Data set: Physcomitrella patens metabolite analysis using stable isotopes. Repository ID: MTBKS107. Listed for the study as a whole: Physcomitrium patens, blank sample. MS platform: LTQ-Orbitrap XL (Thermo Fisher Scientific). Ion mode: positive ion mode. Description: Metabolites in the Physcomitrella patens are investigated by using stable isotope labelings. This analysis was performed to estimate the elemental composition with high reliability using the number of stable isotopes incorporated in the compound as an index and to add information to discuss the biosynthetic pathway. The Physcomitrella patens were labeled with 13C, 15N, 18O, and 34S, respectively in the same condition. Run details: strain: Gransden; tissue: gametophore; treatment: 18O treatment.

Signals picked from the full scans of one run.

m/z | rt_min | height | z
466.418 | 55.24 | 1.3e5 | 1
391.348 | 55.40 | 1.3e5 | 1
408.375 | 55.44 | 3.8e5 | 1
422.391 | 55.44 | 2.5e5 | 1
436.407 | 55.44 | 1.4e5 | 1
364.348 | 55.61 | 2.0e5 | 1
378.364 | 55.61 | 2.0e5 | 1
392.380 | 55.61 | 1.3e5 | 1
587.477 | 55.87 | 2.1e5 | 1
749.532 | 55.87 | 1.7e5 | 1
784.570 | 55.87 | 1.5e5 | 1
422.391 | 56.09 | 1.4e5 | 1
408.375 | 56.13 | 1.6e5 | 1
932.646 | 56.13 | 1.6e5 | 1
364.348 | 56.33 | 2.0e5 | 1
378.364 | 56.33 | 1.8e5 | 1
792.575 | 56.39 | 1.4e5 | 1
494.429 | 56.50 | 1.5e5 | 1
842.592 | 56.53 | 2.8e5 | 1
463.386 | 56.53 | 1.5e5 | 1
782.554 | 56.73 | 2.0e5 | 1
796.570 | 56.73 | 1.4e5 | 1
599.419 | 56.77 | 5.0e5 | 1
824.620 | 56.77 | 2.7e5 | -
825.624 | 56.77 | 2.7e5 | -
518.348 | 56.77 | 2.5e5 | 1
826.627 | 56.77 | 2.5e5 | 1
823.617 | 56.77 | 2.4e5 | -
822.613 | 56.77 | 2.1e5 | -
821.610 | 56.77 | 1.4e5 | -
417.375 | 56.77 | 1.2e5 | -
583.424 | 56.81 | 4.9e5 | 1
603.428 | 56.81 | 1.8e5 | 1
587.433 | 56.81 | 1.5e5 | 1
244.195 | 56.85 | 5.8e5 | 1
702.481 | 56.85 | 4.5e5 | 1
228.199 | 56.85 | 3.4e5 | -
765.527 | 56.85 | 3.2e5 | 1
802.550 | 56.85 | 2.6e5 | -
784.560 | 56.85 | 2.5e5 | 1
173.135 | 56.85 | 1.8e5 | -
339.317 | 56.85 | 1.8e5 | 1
828.572 | 56.85 | 1.5e5 | 1
477.287 | 56.88 | 1.2e5 | -
